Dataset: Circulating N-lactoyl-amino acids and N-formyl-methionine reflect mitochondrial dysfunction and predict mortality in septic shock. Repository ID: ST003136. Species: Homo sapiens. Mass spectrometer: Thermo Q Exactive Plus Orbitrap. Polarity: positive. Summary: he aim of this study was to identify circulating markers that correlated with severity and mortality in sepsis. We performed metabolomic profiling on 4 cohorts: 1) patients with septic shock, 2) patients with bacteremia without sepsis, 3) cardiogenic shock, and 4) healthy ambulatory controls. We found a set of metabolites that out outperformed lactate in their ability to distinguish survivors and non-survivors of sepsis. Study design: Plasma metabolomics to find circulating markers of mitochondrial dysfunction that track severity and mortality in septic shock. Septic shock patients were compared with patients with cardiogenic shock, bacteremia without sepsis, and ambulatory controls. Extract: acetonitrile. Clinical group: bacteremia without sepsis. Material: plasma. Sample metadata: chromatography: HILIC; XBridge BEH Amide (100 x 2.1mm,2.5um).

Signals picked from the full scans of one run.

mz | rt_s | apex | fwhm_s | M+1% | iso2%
358.853 | 329 | 8.4e4 | 6 | - | -
393.116 | 330 | 1.3e6 | 6 | - | -
372.186 | 330 | 1.0e6 | 5 | - | -
664.981 | 330 | 8.8e5 | 3 | - | -
431.072 | 330 | 8.0e5 | 5 | - | -
471.025 | 330 | 7.4e5 | 6 | - | -
569.002 | 330 | 7.2e5 | 5 | - | -
77.927 | 330 | 5.5e5 | 14 | - | -
121.923 | 330 | 5.2e5 | 15 | - | -
265.035 | 330 | 2.7e5 | 5 | - | -
768.714 | 330 | 2.5e5 | 12 | - | -
416.855 | 330 | 2.2e5 | 10 | - | -
697.781 | 330 | 2.2e5 | 6 | - | -
610.716 | 330 | 2.1e5 | 15 | - | -
632.802 | 330 | 2.0e5 | 10 | - | -
315.879 | 330 | 1.6e5 | 10 | - | -
276.868 | 330 | 1.4e5 | 5 | - | -
222.900 | 330 | 1.4e5 | 10 | - | -
236.895 | 330 | 9.1e4 | 10 | - | -
176.867 | 331 | 5.7e5 | 9 | - | -
132.066 | 331 | 4.6e5 | 6 | - | -
136.922 | 331 | 3.3e5 | 10 | - | -
109.917 | 331 | 3.0e5 | 13 | - | -
894.749 | 331 | 2.9e5 | 6 | - | -
700.798 | 331 | 2.5e5 | 6 | - | -
660.838 | 331 | 2.4e5 | 7 | - | -
662.862 | 331 | 2.4e5 | 6 | - | -
176.864 | 331 | 2.1e5 | 15 | - | -
136.070 | 331 | 2.0e5 | 12 | - | -
79.990 | 331 | 1.9e5 | 19 | - | -
176.889 | 331 | 1.1e5 | 12 | - | -
490.834 | 331 | 1.0e5 | 7 | - | -
393.957 | 332 | 1.5e6 | 5 | - | -
557.875 | 332 | 1.4e6 | 5 | - | -
459.898 | 332 | 1.4e6 | 6 | - | -
655.852 | 332 | 1.4e6 | 7 | 14 | 39
464.906 | 332 | 1.3e6 | 6 | - | -
224.943 | 332 | 1.2e6 | 6 | - | -
404.866 | 332 | 1.1e6 | 6 | - | -
687.888 | 332 | 1.0e6 | 5 | - | -
690.898 | 332 | 9.8e5 | 3 | - | -
592.921 | 332 | 9.4e5 | 5 | - | -
265.942 | 332 | 9.2e5 | 6 | - | -
138.920 | 332 | 9.1e5 | 19 | - | -
319.910 | 332 | 7.9e5 | 6 | - | -
401.856 | 332 | 6.7e5 | 5 | - | -
559.873 | 332 | 6.2e5 | 6 | - | -
756.839 | 332 | 6.1e5 | 7 | - | -
502.843 | 332 | 6.1e5 | 5 | - | -
692.897 | 332 | 5.9e5 | 5 | - | -
324.918 | 332 | 5.8e5 | 5 | - | -
491.935 | 332 | 5.8e5 | 5 | - | -
494.944 | 332 | 5.8e5 | 5 | - | -
221.933 | 332 | 5.4e5 | 5 | - | -
112.896 | 332 | 5.3e5 | 16 | - | -
366.911 | 332 | 4.7e5 | 6 | - | -
306.889 | 332 | 4.5e5 | 6 | - | -
698.797 | 332 | 4.5e5 | 6 | - | -
461.896 | 332 | 4.3e5 | 6 | - | -
796.774 | 332 | 4.3e5 | 6 | - | -
758.839 | 332 | 4.2e5 | 6 | - | -
368.926 | 332 | 4.1e5 | 5 | - | -
406.864 | 332 | 3.6e5 | 6 | - | -
695.784 | 332 | 3.6e5 | 9 | - | -
92.062 | 332 | 3.5e5 | 5 | - | -
136.951 | 332 | 3.3e5 | 14 | - | -
84.911 | 332 | 3.2e5 | 20 | - | -
753.828 | 332 | 3.2e5 | 6 | - | -
420.897 | 332 | 3.2e5 | 5 | - | -
464.887 | 332 | 3.0e5 | 5 | - | -
600.819 | 332 | 3.0e5 | 6 | - | -
265.950 | 332 | 2.9e5 | 5 | - | -
854.816 | 332 | 2.8e5 | 6 | - | -
172.973 | 332 | 2.5e5 | 5 | - | -
504.841 | 332 | 2.3e5 | 8 | - | -
856.814 | 332 | 2.3e5 | 6 | - | -
303.879 | 332 | 2.2e5 | 6 | - | -
793.763 | 332 | 2.1e5 | 6 | - | -
499.833 | 332 | 2.0e5 | 6 | - | -
114.893 | 332 | 1.9e5 | 16 | - | -
403.854 | 332 | 1.6e5 | 5 | - | -
140.918 | 332 | 1.6e5 | 19 | - | -
634.783 | 332 | 1.2e5 | 13 | - | -
232.965 | 332 | 1.0e5 | 7 | - | -
349.089 | 333 | 1.1e6 | 5 | - | -
522.978 | 333 | 1.1e6 | 5 | - | -
328.160 | 333 | 9.3e5 | 5 | - | -
387.045 | 333 | 8.8e5 | 5 | - | -
620.955 | 333 | 3.3e5 | 5 | - | -
524.976 | 333 | 3.3e5 | 5 | - | -
136.995 | 333 | 2.8e5 | 15 | - | -
208.048 | 334 | 1.5e6 | 13 | - | -
180.872 | 334 | 1.4e6 | 17 | - | -
441.958 | 334 | 7.7e5 | 6 | - | -
308.984 | 334 | 7.4e5 | 5 | - | -
152.022 | 334 | 6.8e5 | 5 | - | -
403.942 | 334 | 6.7e5 | 5 | - | -
213.006 | 334 | 4.3e5 | 5 | - | -
343.019 | 334 | 4.2e5 | 5 | - | -
380.975 | 334 | 4.0e5 | 5 | - | -
175.050 | 334 | 3.9e5 | 5 | - | -
345.979 | 334 | 3.8e5 | 5 | - | -
501.920 | 334 | 3.8e5 | 5 | - | -
539.935 | 334 | 3.8e5 | 5 | - | -
307.964 | 334 | 3.7e5 | 5 | - | -
599.897 | 334 | 3.3e5 | 5 | - | -
637.912 | 334 | 2.8e5 | 5 | - | -
94.933 | 334 | 2.4e5 | 19 | - | -
136.072 | 334 | 2.2e5 | 10 | - | -
137.818 | 334 | 2.1e5 | 13 | - | -
279.111 | 334 | 2.0e5 | 14 | - | -
216.063 | 334 | 1.8e5 | 6 | - | -
534.824 | 334 | 9.5e4 | 10 | - | -
176.869 | 336 | 6.4e5 | 9 | - | -
276.850 | 336 | 6.3e5 | 16 | - | -
136.959 | 336 | 2.8e5 | 6 | - | -
241.095 | 336 | 2.6e5 | 7 | - | -
179.877 | 336 | 2.1e5 | 19 | - | -
430.794 | 336 | 1.9e5 | 16 | - | -
572.761 | 336 | 1.8e5 | 15 | - | -
79.925 | 336 | 1.1e5 | 14 | - | -
330.819 | 337 | 1.4e6 | 19 | - | -
374.809 | 337 | 1.1e6 | 16 | - | -
189.100 | 337 | 9.8e5 | 3 | - | -
472.785 | 337 | 9.3e5 | 16 | - | -
330.082 | 337 | 5.0e5 | 3 | - | -
332.817 | 337 | 4.8e5 | 19 | - | -
428.795 | 337 | 4.6e5 | 15 | - | -
351.069 | 337 | 4.6e5 | 5 | - | -
608.718 | 337 | 3.1e5 | 8 | - | -
632.760 | 337 | 3.0e5 | 6 | - | -
176.886 | 337 | 2.1e5 | 15 | - | -
136.925 | 337 | 1.8e5 | 15 | - | -
722.726 | 337 | 1.6e5 | 5 | - | -
434.830 | 337 | 1.4e5 | 16 | - | -
137.048 | 337 | 1.1e5 | 17 | - | -
86.909 | 337 | 1.1e5 | 7 | - | -
334.815 | 337 | 9.8e4 | 6 | - | -
208.119 | 338 | 1.2e6 | 6 | - | -
493.999 | 338 | 8.6e5 | 5 | - | -
503.056 | 338 | 7.8e5 | 5 | - | -
201.066 | 338 | 4.4e5 | 6 | - | -
412.764 | 338 | 4.0e5 | 9 | - | -
398.020 | 338 | 3.8e5 | 6 | - | -
376.806 | 338 | 3.4e5 | 17 | - | -
572.741 | 338 | 2.0e5 | 6 | - | -
670.717 | 338 | 2.0e5 | 6 | - | -
534.785 | 338 | 2.0e5 | 14 | - | -
510.741 | 338 | 1.8e5 | 6 | - | -
213.064 | 338 | 1.7e5 | 5 | - | -
505.053 | 338 | 1.5e5 | 5 | - | -
205.086 | 338 | 1.3e5 | 5 | - | -
658.702 | 338 | 1.2e5 | 7 | - | -
180.878 | 338 | 1.1e5 | 17 | - | -
275.856 | 338 | 9.0e4 | 5 | - | -
229.118 | 338 | 7.7e4 | 6 | - | -
178.951 | 339 | 9.3e5 | 7 | - | -
171.160 | 339 | 5.3e5 | 5 | - | -
276.928 | 339 | 4.4e5 | 5 | - | -
474.765 | 339 | 2.9e5 | 8 | - | -
336.001 | 339 | 2.4e5 | 5 | - | -
175.108 | 339 | 2.4e5 | 6 | - | -
634.740 | 339 | 1.2e5 | 7 | - | -
96.934 | 339 | 7.3e4 | 7 | - | -
522.279 | 340 | 1.4e6 | 5 | - | -
314.787 | 340 | 1.1e6 | 7 | - | -
276.832 | 340 | 7.3e5 | 9 | - | -
233.933 | 340 | 3.7e5 | 5 | - | -
234.840 | 340 | 3.1e5 | 7 | - | -
197.975 | 340 | 3.0e5 | 5 | - | -
378.786 | 340 | 2.7e5 | 7 | - | -
293.954 | 340 | 2.7e5 | 5 | - | -
278.830 | 340 | 2.6e5 | 7 | - | -
370.754 | 340 | 2.5e5 | 6 | - | -
414.762 | 340 | 1.8e5 | 8 | - | -
180.949 | 340 | 1.5e5 | 5 | - | -
476.762 | 340 | 1.2e5 | 7 | - | -
170.163 | 341 | 1.2e6 | 6 | - | -
232.842 | 341 | 8.8e5 | 9 | - | -
163.110 | 341 | 8.8e5 | 6 | - | -
355.012 | 341 | 8.6e5 | 5 | - | -
341.331 | 341 | 8.4e5 | 3 | - | -
102.055 | 341 | 7.3e5 | 6 | - | -
376.788 | 341 | 6.3e5 | 7 | - | -
237.181 | 341 | 5.1e5 | 6 | - | -
74.060 | 341 | 4.5e5 | 6 | - | -
316.785 | 341 | 4.0e5 | 7 | - | -
172.166 | 341 | 3.8e5 | 6 | - | -
103.039 | 341 | 3.5e5 | 6 | - | -
414.744 | 341 | 2.9e5 | 5 | - | -
476.744 | 341 | 2.7e5 | 6 | - | -
576.700 | 341 | 2.1e5 | 3 | - | -
338.832 | 341 | 1.9e5 | 6 | - | -
201.044 | 341 | 1.4e5 | 10 | - | -
84.044 | 341 | 1.2e5 | 8 | - | -
478.742 | 341 | 1.1e5 | 6 | - | -
229.155 | 343 | 9.9e5 | 7 | - | -
132.102 | 343 | 2.8e5 | 5 | - | -
124.087 | 343 | 2.4e5 | 10 | - | -
241.155 | 343 | 2.2e5 | 4 | - | -
188.176 | 343 | 1.3e5 | 7 | - | -
162.899 | 344 | 1.4e6 | 4 | - | -
220.941 | 344 | 1.4e6 | 6 | - | -
192.074 | 344 | 8.8e5 | 5 | - | -
274.910 | 344 | 7.4e5 | 5 | - | -
164.029 | 345 | 1.4e6 | 3 | - | -
78.046 | 345 | 1.2e6 | 5 | - | -
282.071 | 345 | 1.2e6 | 6 | - | -
125.021 | 345 | 1.1e6 | 7 | - | -
301.990 | 345 | 9.9e5 | 5 | - | -
257.143 | 345 | 9.5e5 | 3 | - | -
291.128 | 345 | 9.2e5 | 6 | - | -
76.039 | 345 | 7.4e5 | 5 | - | -
182.058 | 345 | 6.8e5 | 5 | - | -
348.100 | 345 | 6.5e5 | 10 | - | -
299.984 | 345 | 5.9e5 | 5 | - | -
660.907 | 345 | 4.4e5 | 6 | - | -
652.920 | 345 | 4.4e5 | 9 | - | -
328.035 | 345 | 3.7e5 | 5 | - | -
734.922 | 345 | 3.0e5 | 7 | - | -
406.968 | 345 | 2.5e5 | 7 | - | -
512.932 | 345 | 2.4e5 | 6 | - | -
366.012 | 346 | 1.4e6 | 5 | - | -
448.015 | 346 | 1.4e6 | 5 | - | -
614.028 | 346 | 1.3e6 | 3 | - | -
636.945 | 346 | 1.3e6 | 9 | - | -
546.956 | 346 | 1.2e6 | 7 | - | -
202.006 | 346 | 1.2e6 | 5 | - | -
530.018 | 346 | 1.1e6 | 5 | - | -
391.980 | 346 | 1.1e6 | 5 | - | -
307.971 | 346 | 1.1e6 | 5 | - | -
718.948 | 346 | 9.9e5 | 7 | - | -
134.019 | 346 | 9.1e5 | 6 | - | -
241.999 | 346 | 8.8e5 | 6 | - | -
776.990 | 346 | 8.5e5 | 7 | - | -
628.959 | 346 | 8.2e5 | 9 | - | -
555.987 | 346 | 7.8e5 | 3 | - | -
800.951 | 346 | 7.6e5 | 8 | - | -
389.973 | 346 | 7.6e5 | 5 | - | -
473.983 | 346 | 7.5e5 | 3 | - | -
696.031 | 346 | 7.2e5 | 5 | - | -
669.960 | 346 | 6.7e5 | 10 | - | -
778.034 | 346 | 6.2e5 | 6 | - | -
858.993 | 346 | 6.0e5 | 7 | - | -
694.025 | 346 | 5.6e5 | 6 | - | -
301.035 | 346 | 5.5e5 | 8 | - | -
612.021 | 346 | 5.4e5 | 6 | - | -
298.025 | 346 | 4.0e5 | 6 | - | -
964.957 | 346 | 3.9e5 | 7 | - | -
575.495 | 346 | 3.4e5 | 6 | - | -
439.160 | 346 | 2.9e5 | 6 | - | -
106.972 | 346 | 1.8e5 | 8 | - | -
616.978 | 347 | 1.0e6 | 8 | - | -
505.954 | 347 | 7.0e5 | 7 | - | -
637.990 | 347 | 7.0e5 | 5 | - | -
587.957 | 347 | 6.8e5 | 8 | - | -
418.989 | 347 | 6.6e5 | 20 | - | -
609.994 | 347 | 6.6e5 | 16 | - | -
739.983 | 347 | 6.0e5 | 8 | - | -
804.945 | 347 | 5.0e5 | 6 | - | -
681.941 | 347 | 4.3e5 | 7 | - | -
763.943 | 347 | 3.9e5 | 8 | - | -
640.939 | 347 | 3.6e5 | 7 | - | -
518.015 | 347 | 3.6e5 | 16 | - | -
517.935 | 347 | 3.2e5 | 10 | - | -
786.986 | 347 | 3.0e5 | 17 | - | -
617.479 | 347 | 2.7e5 | 7 | - | -
547.457 | 347 | 2.5e5 | 5 | - | -
575.977 | 348 | 1.5e6 | 7 | 22 | -
698.981 | 348 | 7.4e5 | 7 | - | -
534.975 | 348 | 6.8e5 | 10 | - | -
867.483 | 348 | 6.0e5 | 11 | - | -
989.985 | 348 | 4.9e5 | 13 | - | -
580.973 | 348 | 4.7e5 | 28 | - | -
517.990 | 348 | 4.6e5 | 30 | - | -
780.984 | 348 | 4.1e5 | 7 | - | -
558.936 | 348 | 3.7e5 | 9 | - | -
650.494 | 349 | 1.3e6 | 16 | 40 | -
671.211 | 349 | 1.2e6 | 5 | - | -
867.985 | 349 | 1.0e6 | 16 | - | -
907.983 | 349 | 9.7e5 | 15 | 25 | -
732.498 | 349 | 9.3e5 | 13 | 57 | -
710.961 | 349 | 9.1e5 | 9 | - | -
657.979 | 349 | 8.5e5 | 9 | - | -
128.948 | 349 | 8.0e5 | 14 | - | -
638.012 | 349 | 7.7e5 | 11 | 44 | -
172.980 | 349 | 6.9e5 | 31 | - | -
960.964 | 349 | 6.6e5 | 17 | - | -
978.004 | 349 | 6.4e5 | 7 | - | -
430.104 | 349 | 5.7e5 | 10 | - | -
751.963 | 349 | 5.4e5 | 9 | - | -
105.004 | 349 | 5.2e5 | 8 | - | -
679.515 | 349 | 4.3e5 | 6 | - | -
266.609 | 349 | 3.8e5 | 28 | - | -
599.938 | 349 | 3.2e5 | 9 | - | -
93.667 | 349 | 3.2e5 | 14 | - | -
664.998 | 349 | 3.2e5 | 30 | - | -
874.968 | 349 | 3.1e5 | 7 | - | -
128.946 | 349 | 3.1e5 | 25 | - | -
244.954 | 349 | 3.0e5 | 31 | - | -
104.408 | 349 | 2.9e5 | 5 | - | -
278.944 | 349 | 2.8e5 | 28 | - | -
609.493 | 351 | 1.4e6 | 14 | - | -
87.977 | 351 | 1.1e6 | 33 | - | -
855.000 | 351 | 9.7e5 | 14 | - | -
720.016 | 351 | 9.3e5 | 11 | 45 | -
75.444 | 351 | 8.9e5 | 8 | - | -
792.964 | 351 | 7.5e5 | 10 | - | -
90.977 | 351 | 7.0e5 | 33 | - | -
802.020 | 351 | 6.5e5 | 10 | 65 | -
896.503 | 351 | 5.7e5 | 8 | 66 | -
84.556 | 351 | 5.2e5 | 5 | - | -
884.021 | 351 | 5.0e5 | 14 | - | -
855.502 | 351 | 5.0e5 | 9 | - | -
761.518 | 351 | 4.9e5 | 13 | - | -
722.942 | 351 | 4.8e5 | 15 | - | -
272.006 | 351 | 4.7e5 | 21 | - | -
662.975 | 351 | 4.2e5 | 20 | - | -
833.967 | 351 | 4.2e5 | 8 | - | -
104.983 | 351 | 3.9e5 | 11 | - | -
937.505 | 351 | 3.9e5 | 10 | - | -
481.930 | 351 | 3.8e5 | 33 | - | -
87.218 | 351 | 3.6e5 | 11 | - | -
576.478 | 351 | 3.2e5 | 9 | 103 | -
886.948 | 351 | 3.1e5 | 7 | - | -
813.999 | 352 | 1.3e6 | 11 | 28 | -
896.002 | 352 | 1.1e6 | 13 | 34 | -
744.478 | 352 | 9.8e5 | 9 | - | -
937.003 | 352 | 7.2e5 | 11 | - | -
785.480 | 352 | 6.4e5 | 15 | - | -
814.501 | 352 | 5.4e5 | 13 | 65 | -
500.992 | 352 | 5.1e5 | 18 | - | -
838.462 | 352 | 4.5e5 | 16 | - | -
990.487 | 352 | 2.4e5 | 8 | - | -
333.139 | 353 | 1.1e6 | 6 | - | -
104.956 | 353 | 7.8e5 | 20 | - | -
336.986 | 353 | 6.8e5 | 17 | - | -
292.976 | 353 | 3.4e5 | 18 | - | -
843.521 | 353 | 2.9e5 | 9 | - | -
765.062 | 354 | 1.4e6 | 6 | - | -
84.044 | 354 | 1.4e6 | 6 | - | -
625.017 | 354 | 1.3e6 | 6 | - | -
570.012 | 354 | 1.3e6 | 6 | 37 | -
207.014 | 354 | 1.1e6 | 6 | - | -
707.020 | 354 | 1.1e6 | 6 | - | -
543.014 | 354 | 1.0e6 | 5 | - | -
529.011 | 354 | 9.8e5 | 5 | - | -
540.991 | 354 | 8.7e5 | 3 | - | -
789.021 | 354 | 8.2e5 | 3 | - | -
847.065 | 354 | 8.1e5 | 6 | - | -
371.020 | 354 | 7.3e5 | 6 | - | -
663.996 | 354 | 7.2e5 | 5 | - | -
499.989 | 354 | 7.1e5 | 5 | - | -
377.028 | 354 | 6.3e5 | 5 | - | -
459.031 | 354 | 5.8e5 | 5 | - | -
253.015 | 354 | 5.7e5 | 5 | - | -
593.973 | 354 | 5.3e5 | 7 | - | -
268.971 | 354 | 5.2e5 | 15 | - | -
716.977 | 354 | 4.5e5 | 6 | - | -
603.034 | 354 | 4.3e5 | 5 | - | -
908.483 | 354 | 4.2e5 | 15 | - | -
675.975 | 354 | 3.3e5 | 7 | - | -
436.012 | 354 | 2.9e5 | 14 | - | -
745.623 | 354 | 2.5e5 | 30 | - | -
135.003 | 354 | 2.5e5 | 32 | - | -
535.026 | 354 | 2.4e5 | 7 | - | -
611.013 | 355 | 1.1e6 | 6 | - | -
652.015 | 355 | 8.1e5 | 5 | - | -
581.993 | 355 | 7.6e5 | 6 | - | -
745.999 | 355 | 6.4e5 | 5 | - | -
552.971 | 355 | 6.2e5 | 5 | - | -
105.004 | 355 | 6.1e5 | 21 | - | -
269.022 | 355 | 6.0e5 | 31 | - | -
775.019 | 355 | 5.8e5 | 6 | - | -
734.019 | 355 | 5.5e5 | 5 | - | -
634.975 | 355 | 5.3e5 | 5 | - | -
693.017 | 355 | 5.2e5 | 5 | - | -
104.985 | 355 | 5.2e5 | 16 | - | -
78.106 | 355 | 3.8e5 | 9 | - | -
104.977 | 355 | 3.6e5 | 26 | - | -
600.018 | 355 | 3.1e5 | 8 | - | -
268.935 | 355 | 2.9e5 | 14 | - | -
156.077 | 356 | 1.4e6 | 5 | - | -
282.044 | 356 | 6.0e5 | 11 | - | -
446.049 | 356 | 3.3e5 | 8 | - | -
364.047 | 357 | 5.3e5 | 7 | - | -
186.979 | 357 | 3.6e5 | 25 | - | -
314.020 | 359 | 1.2e6 | 7 | - | -
399.033 | 359 | 1.1e6 | 6 | - | -
340.991 | 359 | 1.1e6 | 6 | - | -
481.036 | 359 | 8.1e5 | 6 | - | -
232.017 | 359 | 7.9e5 | 6 | - | -
563.039 | 359 | 7.8e5 | 6 | - | -
396.023 | 359 | 6.3e5 | 6 | - | -
422.994 | 359 | 5.2e5 | 7 | - | -
337.981 | 359 | 4.4e5 | 5 | - | -
478.026 | 359 | 4.4e5 | 7 | - | -
241.154 | 359 | 4.3e5 | 5 | - | -
645.041 | 359 | 4.2e5 | 7 | - | -
587.000 | 359 | 3.1e5 | 5 | - | -
